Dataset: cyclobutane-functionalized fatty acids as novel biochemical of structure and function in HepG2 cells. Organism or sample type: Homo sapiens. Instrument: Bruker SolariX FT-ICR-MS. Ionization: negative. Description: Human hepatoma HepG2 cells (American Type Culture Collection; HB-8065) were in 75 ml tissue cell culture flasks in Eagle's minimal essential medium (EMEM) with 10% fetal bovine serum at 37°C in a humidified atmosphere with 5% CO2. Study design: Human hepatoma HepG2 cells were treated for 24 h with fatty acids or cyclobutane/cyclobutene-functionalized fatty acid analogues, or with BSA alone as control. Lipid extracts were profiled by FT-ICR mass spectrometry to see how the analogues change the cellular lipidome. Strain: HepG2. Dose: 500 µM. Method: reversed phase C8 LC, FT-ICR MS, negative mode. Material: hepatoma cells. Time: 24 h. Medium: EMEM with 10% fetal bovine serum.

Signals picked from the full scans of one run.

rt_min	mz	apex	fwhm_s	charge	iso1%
43.51	830.591	1.0e5	11	-	-
43.52	807.575	1.2e5	14	-	-
43.57	858.601	1.1e5	7	-	-
43.63	459.196	1.1e5	17	-	-
43.63	778.532	1.1e5	18	-	-
43.75	766.520	9.7e4	22	-	-
43.78	858.590	9.7e4	8	-	-
43.84	804.545	8.3e4	11	-	-
43.87	878.568	9.8e4	18	-	-
43.93	855.572	9.7e4	26	-	-
43.97	747.549	8.3e4	8	-	-
44.00	878.567	1.0e5	6	-	-
44.03	1371.872	1.0e5	8	-	-
44.13	766.521	1.1e5	10	-	-
44.13	924.566	8.1e4	7	-	-
44.13	459.197	7.9e4	13	-	-
44.18	1397.887	9.9e4	7	-	-
44.21	1427.923	1.2e5	7	-	-
44.21	855.573	9.1e4	9	-	-
44.24	882.599	1.2e5	23	-	-
44.25	747.548	8.4e4	5	-	-
44.28	878.566	1.0e5	11	-	-
44.31	778.532	1.2e5	19	-	-
44.36	768.536	8.4e4	10	-	-
44.45	858.602	1.1e5	26	-	-
44.46	830.592	1.1e5	24	-	-
44.51	778.532	8.9e4	15	-	-
44.52	766.521	1.1e5	7	-	-
44.58	844.511	1.0e5	12	-	-
44.60	878.568	1.0e5	13	-	-
44.63	1401.912	1.4e5	6	-	-
44.66	807.576	1.3e5	13	-	-
44.66	858.602	1.2e5	10	-	-
44.66	747.549	1.0e5	8	-	-
44.76	883.603	7.7e4	6	-	-
44.78	981.100	1.0e5	7	-	-
44.78	766.522	9.0e4	6	-	-
44.82	778.532	8.5e4	14	-	-
44.85	459.196	7.7e4	8	-	-
44.87	858.602	9.5e4	16	-	-
44.88	1453.935	1.3e5	22	-	-
44.88	858.656	1.0e5	15	-	-
44.91	882.597	9.5e4	10	-	-
44.94	742.522	1.0e5	12	-	-
44.96	650.879	7.2e4	7	-	-
45.00	870.524	1.0e5	8	-	-
45.02	899.557	1.0e5	13	-	-
45.12	882.600	1.1e5	4	-	-
45.17	830.591	1.0e5	38	-	-
45.20	223.036	5.8e4	13	-	-
45.23	459.196	8.5e4	24	-	-
45.26	793.517	8.8e4	10	-	-
45.32	807.575	1.1e5	19	-	-
45.32	766.522	1.0e5	12	-	-
45.39	858.601	1.1e5	22	-	-
45.41	844.510	1.0e5	20	-	-
45.44	878.567	1.2e5	30	-	-
45.48	804.546	8.6e4	16	-	-
45.50	807.575	1.2e5	19	-	-
45.50	742.522	7.7e4	14	-	-
45.73	858.601	1.2e5	25	-	-
45.81	882.599	1.0e5	12	-	-
45.82	830.591	1.1e5	45	-	-
45.90	855.572	7.1e4	5	-	-
45.94	831.636	7.0e4	6	-	-
45.96	459.196	8.0e4	18	-	-
46.05	855.573	1.3e5	11	-	-
46.05	778.533	1.0e5	21	-	-
46.06	870.524	7.0e4	8	-	-
46.09	768.536	9.2e4	10	-	-
46.11	742.522	6.5e4	7	-	-
46.12	844.511	1.3e5	5	-	-
46.15	858.657	1.1e5	8	-	-
46.18	878.568	1.2e5	22	-	-
46.29	844.509	9.3e4	7	-	-
46.32	858.601	1.2e5	13	-	-
46.41	855.572	1.0e5	12	-	-
46.42	1401.909	1.3e5	7	-	-
46.42	807.575	1.2e5	48	-	-
46.42	830.592	1.0e5	6	-	-
46.50	847.559	1.3e5	16	-	-
46.62	855.573	8.5e4	8	-	-
46.63	858.655	9.6e4	18	-	-
46.63	768.538	8.8e4	17	-	-
46.66	778.531	1.1e5	15	-	-
46.80	878.569	1.0e5	10	-	-
46.81	899.558	1.1e5	10	-	-
46.86	830.550	1.3e5	33	-	-
46.86	830.592	9.1e4	5	-	-
46.98	459.196	7.6e4	14	-	-
47.04	870.524	8.7e4	7	-	-
47.12	807.575	1.2e5	27	-	-
47.14	981.098	1.0e5	29	-	-
47.14	778.531	7.9e4	13	-	-
47.15	858.602	9.9e4	6	-	-
47.18	768.537	7.9e4	13	-	-
47.24	650.885	6.1e4	7	-	-
47.26	750.512	1.1e5	18	-	-
47.26	844.510	6.9e4	9	-	-
47.27	847.560	9.4e4	13	-	-
